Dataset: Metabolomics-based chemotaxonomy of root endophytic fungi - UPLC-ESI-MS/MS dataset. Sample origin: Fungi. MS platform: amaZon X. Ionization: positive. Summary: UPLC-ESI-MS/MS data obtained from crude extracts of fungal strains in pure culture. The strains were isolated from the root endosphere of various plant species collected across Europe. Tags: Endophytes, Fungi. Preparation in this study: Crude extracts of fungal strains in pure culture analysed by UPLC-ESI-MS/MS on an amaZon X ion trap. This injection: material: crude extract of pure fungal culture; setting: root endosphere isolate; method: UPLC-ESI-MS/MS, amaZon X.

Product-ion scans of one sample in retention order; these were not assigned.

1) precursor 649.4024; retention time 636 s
633.283 7
632.300 34
631.290 100
630.279 21
629.877 10
629.338 20
618.308 10
613.232 9
588.237 8
587.310 9
567.001 16
564.055 7
549.032 8
492.017 8
491.161 8
461.121 10
443.177 9
350.026 8
349.068 8
335.963 8
272.008 7
235.983 24

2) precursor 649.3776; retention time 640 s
647.319 14
632.291 32
631.317 100
631.050 28
630.571 16
630.336 20
629.380 28
566.076 14
549.173 18
544.272 15
543.143 13
537.198 13
536.233 29
535.176 91
464.076 20
463.117 56
435.002 54
418.113 12
348.952 23
335.972 53
322.047 20
305.070 14

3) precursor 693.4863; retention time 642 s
676.379 32
675.354 100
674.311 9
673.380 26
657.447 7
657.230 20
655.182 7
648.568 8
645.164 8
577.204 9
549.130 8
537.223 7
535.229 10
533.105 13
519.231 14
517.252 8
505.242 10
423.190 8
413.021 9
399.002 7
383.014 10
305.232 7

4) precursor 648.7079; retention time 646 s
632.249 7
631.371 29
629.248 11
603.318 6
551.169 7
550.239 7
549.196 48
536.140 22
535.146 96
479.062 10
464.094 27
463.064 100
450.083 5
436.091 19
435.014 87
362.951 11
353.999 9
336.046 59
321.987 39
305.015 6
249.886 18
217.974 17

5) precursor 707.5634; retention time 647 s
690.493 22
689.964 10
689.378 68
688.369 24
687.385 27
671.415 14
648.336 14
626.259 100
625.018 11
624.192 11
598.297 10
595.249 10
565.242 10
547.174 13
535.234 17
534.149 13
533.153 19
519.243 22
501.169 14
435.982 17
405.009 10
275.051 10

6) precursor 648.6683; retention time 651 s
632.225 25
631.513 34
631.288 100
629.340 71
628.382 46
603.278 36
589.249 25
588.326 34
574.401 46
567.085 27
565.134 36
549.274 40
535.206 62
489.219 27
475.096 36
468.178 25
463.084 49
435.082 29
387.241 26
353.945 31
335.991 40
235.140 25

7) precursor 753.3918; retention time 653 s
751.481 100
736.456 7
735.470 15
734.376 20
733.430 19
717.449 5
707.306 4
690.356 4
669.089 5
653.374 5
652.398 5
595.267 5
593.286 8
579.195 7
565.269 10
564.248 9
563.424 4
563.248 13
561.283 5
507.234 5
437.017 6
337.064 8

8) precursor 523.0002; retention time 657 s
505.306 4
503.988 6
490.718 5
463.178 5
445.101 8
442.006 8
440.986 26
439.966 41
438.973 100
437.965 7
421.009 7
419.157 5
395.048 5
388.045 4
385.019 8
261.112 14
243.077 10
228.024 15
227.007 72
171.071 5
170.835 5
163.991 7

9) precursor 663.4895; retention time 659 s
648.584 19
646.393 48
645.362 54
644.318 50
643.875 27
643.265 67
617.314 31
607.383 44
582.081 23
580.965 19
552.188 32
551.200 40
543.359 17
491.144 23
482.093 29
481.066 100
479.179 19
475.253 20
437.116 19
367.055 20
290.959 19
262.178 18

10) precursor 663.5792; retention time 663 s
646.313 39
645.404 100
644.049 11
643.377 44
628.296 19
619.311 12
617.981 11
607.171 12
582.122 22
581.016 15
554.111 11
552.236 15
551.221 30
549.182 14
489.144 34
475.065 29
421.040 13
409.033 15
371.032 16
336.098 11
305.241 12
218.001 12

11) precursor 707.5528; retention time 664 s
691.345 10
690.460 32
689.389 100
688.586 12
688.383 12
688.124 21
687.354 26
671.351 12
661.284 13
659.514 17
548.259 11
547.197 12
535.210 14
533.190 21
520.214 20
519.209 42
517.174 12
501.223 14
412.043 10
410.980 19
409.025 10
382.933 11

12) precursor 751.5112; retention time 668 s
734.341 20
733.417 93
732.422 57
731.488 100
730.406 24
715.426 55
714.404 24
713.395 28
706.369 21
705.407 26
677.394 38
637.165 20
593.220 21
578.222 20
563.292 92
561.203 33
507.133 28
469.069 23
453.133 21
436.973 33
421.098 20
337.059 22

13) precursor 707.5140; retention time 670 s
690.376 16
689.353 100
688.404 69
687.351 52
671.337 27
670.417 17
660.405 16
657.319 28
634.261 12
588.228 16
545.322 21
535.254 13
533.199 13
520.293 20
519.259 44
517.204 19
505.156 13
431.092 14
393.094 16
375.000 16
337.098 14
293.047 14

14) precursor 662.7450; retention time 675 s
551.172 4
550.169 21
549.176 89
544.380 2
543.273 7
450.090 7
449.079 24
354.003 9
338.029 2
337.014 19
336.000 100
236.044 4
219.067 2
218.035 15

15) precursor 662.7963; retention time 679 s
645.363 4
627.431 2
550.179 18
549.172 85
544.265 16
543.290 60
499.159 2
450.060 7
449.059 24
354.005 10
336.985 10
336.007 100
235.983 3
217.999 11
196.007 2

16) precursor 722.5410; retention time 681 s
705.478 3
704.390 6
703.398 17
641.284 32
640.325 100
639.806 3
639.390 2
547.299 3
533.235 2
423.070 4

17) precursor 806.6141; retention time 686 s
789.479 7
788.455 4
787.489 12
786.451 5
769.591 4
717.508 3
663.356 3
647.279 5
646.247 26
645.252 100
623.498 4
617.310 3
563.131 3
546.140 13
545.139 40
402.039 5
385.976 5
385.000 23
384.028 77
283.934 6
266.996 4
265.985 14

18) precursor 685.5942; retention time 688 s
668.382 39
667.421 100
666.388 74
665.357 91
649.323 18
648.274 19
647.461 14
641.367 17
640.380 85
637.245 10
603.158 14
602.173 16
601.199 39
525.143 13
497.238 39
495.197 22
483.146 10
415.117 19
387.014 33
367.047 12
227.066 10
196.057 10

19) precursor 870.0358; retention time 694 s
852.460 8
851.543 17
833.486 3
826.496 4
825.513 6
800.452 3
799.458 14
798.436 61
797.486 100
780.407 4
779.507 6
753.425 3
727.425 5
726.366 11
725.389 18
651.376 3
637.302 6
579.231 4
566.250 6
565.250 8
472.109 9
458.093 7

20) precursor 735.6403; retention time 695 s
718.436 43
717.437 100
716.455 7
715.457 15
689.422 6
687.326 3
661.375 3
654.286 9
652.289 3
575.251 3
563.204 6
561.285 7
548.241 8
547.284 28
546.308 4
545.182 7
530.242 6
529.244 20
437.988 4
437.015 17
435.020 3
321.084 6

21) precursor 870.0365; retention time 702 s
867.638 3
852.541 11
851.523 16
826.505 3
825.485 6
800.535 4
799.456 14
798.474 48
797.489 100
780.465 4
779.463 6
754.417 3
727.428 5
726.423 9
725.413 17
651.267 4
637.332 5
579.204 4
566.276 3
565.264 9
472.121 11
458.138 6

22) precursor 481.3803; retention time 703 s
357.097 4
356.006 23
355.071 100
228.913 4
227.894 3
226.913 20

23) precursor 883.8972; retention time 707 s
866.499 6
865.523 18
840.540 3
839.570 6
814.499 3
813.453 17
812.486 50
811.494 100
794.567 3
793.492 6
768.463 3
741.432 4
740.433 12
739.416 17
677.399 4
665.350 3
651.361 6
580.232 4
579.216 8
473.090 4
472.112 17
454.132 3

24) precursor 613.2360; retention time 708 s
597.328 8
597.099 11
569.210 6
549.209 7
533.151 20
532.116 100
531.572 6
531.286 15
531.037 58
529.122 16
523.234 8
500.335 7
464.088 7
462.955 10
462.500 8
461.022 6
411.983 9
410.908 8
396.965 7
317.241 6
281.805 7
222.147 8

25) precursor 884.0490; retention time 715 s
866.512 6
865.526 15
840.451 4
839.460 4
813.473 14
812.469 47
811.488 100
793.475 4
767.517 3
741.408 6
740.398 9
739.384 17
677.324 3
665.354 4
651.309 5
649.328 3
593.258 3
580.228 4
579.216 8
473.080 4
472.117 13
418.114 4

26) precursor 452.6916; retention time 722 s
433.976 2
313.215 19
312.226 100
311.288 4
310.255 12
184.109 6
172.133 6

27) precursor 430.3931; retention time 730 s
413.091 25
412.093 100
395.084 4
394.126 11
384.139 3
358.074 7
213.982 3

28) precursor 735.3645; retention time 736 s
718.390 4
717.491 13
715.372 6
697.420 7
689.452 3
688.473 5
687.420 5
660.374 4
659.354 9
619.258 5
561.246 6
549.220 4
548.260 25
547.262 100
545.272 6
529.227 8
438.073 5
437.021 23
435.022 5
322.109 9
321.099 31
210.988 4

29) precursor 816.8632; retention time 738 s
799.574 24
799.332 15
798.471 100
797.475 43
796.486 45
781.607 12
780.470 13
771.455 15
755.435 31
754.464 23
729.470 16
728.503 42
727.488 58
670.349 21
641.215 13
614.330 16
578.116 13
561.236 18
560.098 30
486.117 40
414.962 29
411.958 21

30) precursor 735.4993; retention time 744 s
718.386 13
717.376 53
716.375 16
715.425 25
690.441 28
689.417 49
687.411 16
660.353 11
659.327 23
605.286 11
563.234 14
561.275 10
548.253 24
547.260 100
546.214 18
545.245 26
531.187 12
529.255 18
438.021 17
437.016 54
321.058 28
319.078 15

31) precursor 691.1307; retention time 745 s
671.394 8
606.133 11
577.270 9
563.209 12
547.216 7
533.146 6
532.185 8
531.271 33
530.224 18
529.210 46
519.251 19
518.200 31
517.215 100
503.205 10
463.107 7
394.020 9
393.024 53
391.025 13
350.004 11
337.021 6
320.984 5
319.064 16

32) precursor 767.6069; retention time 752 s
722.385 21
721.422 59
719.421 6
626.215 15
625.238 84
623.216 10
610.249 24
609.264 100
608.253 10
607.254 19
581.236 32
580.214 13
579.236 22
577.280 6
565.187 11
522.173 5
521.234 38
452.073 11
438.035 6
437.056 33
393.069 16
367.989 6

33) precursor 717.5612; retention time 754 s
713.467 2
634.199 3
576.575 4
575.414 9
546.248 17
545.261 52
543.234 3
531.243 4
530.221 31
529.279 100
515.190 2
422.019 6
421.068 40
419.123 2
320.163 5
319.114 32
248.937 2
226.985 3

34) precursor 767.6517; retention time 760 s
722.406 20
721.417 66
626.222 19
625.261 87
610.242 27
609.250 100
608.243 7
582.276 8
581.258 35
580.275 19
579.262 23
565.205 12
522.204 11
521.219 59
509.169 6
496.042 12
465.094 8
452.069 16
437.030 36
393.069 27
367.957 6
308.915 6

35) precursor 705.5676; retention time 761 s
688.451 6
687.482 12
637.402 7
591.269 6
575.263 7
561.270 9
548.255 18
547.254 64
545.221 9
534.214 8
533.215 26
532.233 23
531.266 80
518.234 30
517.235 100
408.060 7
407.037 38
405.089 12
364.089 5
322.034 6
321.090 31
227.067 5

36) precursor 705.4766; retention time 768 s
687.402 12
686.517 4
685.411 5
660.393 5
659.386 12
637.469 5
593.392 6
575.286 6
561.216 6
548.218 5
547.220 12
545.241 8
533.228 18
532.256 31
531.272 100
529.244 4
517.201 15
515.298 7
407.029 15
406.060 6
405.071 32
321.043 7

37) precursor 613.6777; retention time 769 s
593.259 4
545.290 3
424.986 3
338.049 4
337.036 37
336.071 13
335.053 100
319.071 5
318.068 2
317.033 16
302.041 8
301.066 44
300.106 10
299.064 56

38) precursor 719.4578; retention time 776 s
701.412 6
699.393 5
681.404 3
674.433 3
673.378 6
603.266 6
589.255 6
576.366 4
575.419 8
548.240 14
547.230 57
546.227 6
545.291 9
532.269 29
531.247 100
529.268 4
422.056 6
421.078 28
419.064 9
405.046 2
322.061 3
321.068 17

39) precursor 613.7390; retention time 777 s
595.262 21
593.291 24
579.125 13
567.165 22
546.317 10
545.194 23
529.157 14
455.150 7
453.130 8
440.942 10
337.134 10
335.043 34
330.910 7
330.119 8
311.087 8
301.036 22
299.042 15
284.170 21
283.146 100
275.016 10
256.071 15
255.088 78

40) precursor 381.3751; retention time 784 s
294.022 9
279.053 100
274.959 15
260.866 19
229.053 38
171.022 40
154.986 8
149.109 24

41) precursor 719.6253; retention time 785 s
701.501 25
699.466 12
682.402 9
674.500 16
673.434 50
671.442 10
576.372 15
575.397 15
559.283 11
548.288 15
547.227 62
546.254 17
545.223 55
533.207 18
532.233 23
531.275 100
530.182 8
529.197 34
421.983 18
421.031 61
419.111 16
321.137 19

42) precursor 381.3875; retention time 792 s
364.177 100
363.316 10
363.105 34
361.147 77
360.177 24
344.115 33
335.074 4
321.771 33
316.928 40
296.772 49
294.989 22
280.897 25
279.147 58
253.160 86
249.021 32
213.022 46
199.116 73
171.084 27
122.084 54

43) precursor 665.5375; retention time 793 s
663.353 8
648.414 6
647.460 12
583.220 11
517.144 7
506.224 25
505.210 100
504.208 29
493.175 5
492.129 8
491.189 60
478.147 10
477.176 84
409.932 8
408.968 48
408.075 21
391.087 5
248.956 14
226.965 11
211.031 6
210.042 8
198.975 5

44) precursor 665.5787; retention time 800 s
663.508 11
647.305 35
645.436 16
591.315 9
583.202 11
547.236 11
517.328 10
505.148 22
504.251 10
503.332 19
493.180 10
491.182 19
490.259 12
489.211 16
477.211 20
475.257 13
409.030 26
407.111 12
380.976 12
309.151 99
283.157 100
226.950 8

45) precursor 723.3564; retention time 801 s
705.415 27
703.451 31
677.401 100
675.385 35
647.320 31
639.292 21
581.274 51
565.279 53
563.265 28
561.273 23
548.229 20
537.186 31
535.196 45
533.274 27
531.129 26
519.199 34
505.232 47
491.263 26
477.274 22
466.980 86
465.049 30
421.003 19

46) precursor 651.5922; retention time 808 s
633.495 5
631.449 8
615.343 22
570.141 4
569.092 12
568.189 11
506.232 12
505.190 43
492.225 5
491.188 49
478.201 30
477.217 100
464.151 13
463.173 78
395.969 10
395.034 71
313.146 7
267.007 5
249.013 8
234.967 6
227.006 9
212.987 5

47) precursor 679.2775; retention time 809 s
661.439 11
659.436 16
532.205 11
531.284 33
521.228 13
519.306 12
518.287 11
517.245 27
506.178 25
505.185 100
504.209 19
503.213 67
492.229 21
491.291 13
491.149 71
490.223 11
489.252 52
424.022 13
423.016 52
396.003 13
395.072 30
226.995 23

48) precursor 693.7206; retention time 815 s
507.198 3
506.181 24
505.211 100
503.298 2
483.174 2
438.034 8
436.998 32
248.988 9
227.006 11
210.985 11

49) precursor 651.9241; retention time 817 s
649.465 12
633.456 13
506.207 25
505.197 100
503.205 17
492.201 24
491.187 86
490.205 15
489.237 27
478.239 16
477.193 62
476.195 10
475.222 52
463.081 24
462.216 26
461.133 61
397.025 21
395.076 15
394.015 16
393.007 54
367.044 16
234.998 13

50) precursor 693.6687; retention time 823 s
691.420 6
690.465 30
689.544 19
687.410 11
673.424 16
647.353 15
575.212 8
532.224 20
531.228 71
519.236 19
506.204 21
505.200 100
504.268 42
503.240 100
489.290 12
437.046 43
410.059 11
409.051 65
393.100 6
248.958 18
227.025 18
210.986 19

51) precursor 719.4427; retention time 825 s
716.450 9
673.481 23
599.330 11
575.330 14
559.306 9
547.296 11
545.271 22
544.257 35
543.283 100
532.223 22
531.260 70
530.251 23
529.253 61
528.254 12
505.221 35
491.163 19
463.120 12
462.046 9
461.056 57
437.058 13
248.956 40
234.960 24

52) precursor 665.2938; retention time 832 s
663.363 13
647.247 9
645.402 11
581.212 10
507.148 10
506.257 34
505.235 100
504.316 17
503.236 22
492.195 21
491.202 38
490.219 13
489.201 28
477.210 30
476.172 25
475.236 72
408.978 19
408.048 12
407.018 48
350.949 9
248.963 9
227.039 14

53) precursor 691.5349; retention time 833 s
689.369 100
673.428 11
672.404 16
607.321 10
604.248 16
603.238 24
575.347 13
573.321 10
564.203 11
563.186 27
532.300 12
531.228 32
529.192 10
517.260 13
515.235 10
508.208 31
507.186 87
505.216 10
503.205 13
501.244 21
433.073 15
407.021 12

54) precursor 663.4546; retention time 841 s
660.556 8
659.481 3
643.396 3
550.324 3
549.302 9
515.227 3
505.207 19
504.231 6
503.203 16
501.245 9
492.145 7
491.191 43
490.213 23
489.205 100
476.258 6
475.204 24
408.045 6
407.013 34
405.007 12
379.046 7
213.019 4
195.039 5

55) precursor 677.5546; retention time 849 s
506.182 13
505.198 59
503.235 11
490.232 27
489.223 100
422.047 4
421.020 41
419.087 4
248.916 5
226.961 6
208.895 2
194.999 6

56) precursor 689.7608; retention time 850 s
672.471 14
653.403 44
573.322 19
559.316 21
531.242 19
529.285 19
519.263 33
517.179 20
515.170 16
505.216 30
504.352 29
503.188 100
501.192 18
489.189 30
483.246 37
435.021 42
432.933 35
431.073 17
416.109 14
415.055 61
319.259 13
248.997 14

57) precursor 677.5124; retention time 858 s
631.521 4
519.276 5
517.217 8
516.261 28
515.244 86
506.264 5
505.231 40
504.232 30
503.260 100
490.247 10
489.216 41
477.121 5
421.053 19
420.074 4
419.012 13
395.046 3
394.075 10
393.072 59
376.151 3
321.064 3
320.082 2
194.943 7

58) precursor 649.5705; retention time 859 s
647.380 3
568.106 6
505.255 5
503.208 3
491.330 2
491.091 3
490.221 26
489.202 86
479.089 3
478.230 29
477.160 100
476.217 5
475.251 11
467.184 2
463.141 2
394.007 9
393.029 78
392.026 2
391.045 11
377.084 3
349.064 2
194.965 4

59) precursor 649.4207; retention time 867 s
568.167 11
565.286 4
535.240 4
521.148 4
505.157 7
503.188 6
491.221 10
490.192 32
489.203 100
478.203 6
477.166 24
476.226 11
475.182 86
461.070 4
424.003 5
405.033 3
393.008 25
392.046 14
391.009 44
377.090 7
310.986 6
251.094 4

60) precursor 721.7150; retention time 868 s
719.349 40
701.555 22
676.500 20
675.522 33
674.469 17
647.470 18
599.425 30
579.192 32
563.221 21
561.256 26
549.235 44
547.281 27
534.224 97
533.239 100
531.204 57
520.271 24
519.258 34
505.269 37
464.936 33
463.069 42
438.089 16
437.083 63

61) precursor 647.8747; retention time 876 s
645.412 4
505.199 3
491.215 7
490.223 31
489.186 100
477.205 5
476.223 20
475.175 82
453.142 5
392.048 15
391.029 59
334.980 2
333.025 3

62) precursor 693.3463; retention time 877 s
674.526 51
673.499 100
648.277 37
647.404 96
645.515 41
620.378 33
619.334 26
575.255 26
561.411 27
549.287 25
535.101 32
534.256 52
533.219 91
519.188 83
518.245 24
517.183 39
506.177 42
505.195 61
504.259 56
503.304 67
461.201 36
406.994 42

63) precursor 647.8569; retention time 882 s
645.381 20
566.345 12
565.190 10
549.147 6
505.182 6
503.124 7
490.175 25
489.186 100
476.195 32
475.169 64
468.307 7
417.950 6
392.950 9
392.048 9
391.016 62
389.023 13
365.098 8
360.991 7
335.064 12
333.096 8
321.111 7
293.021 7
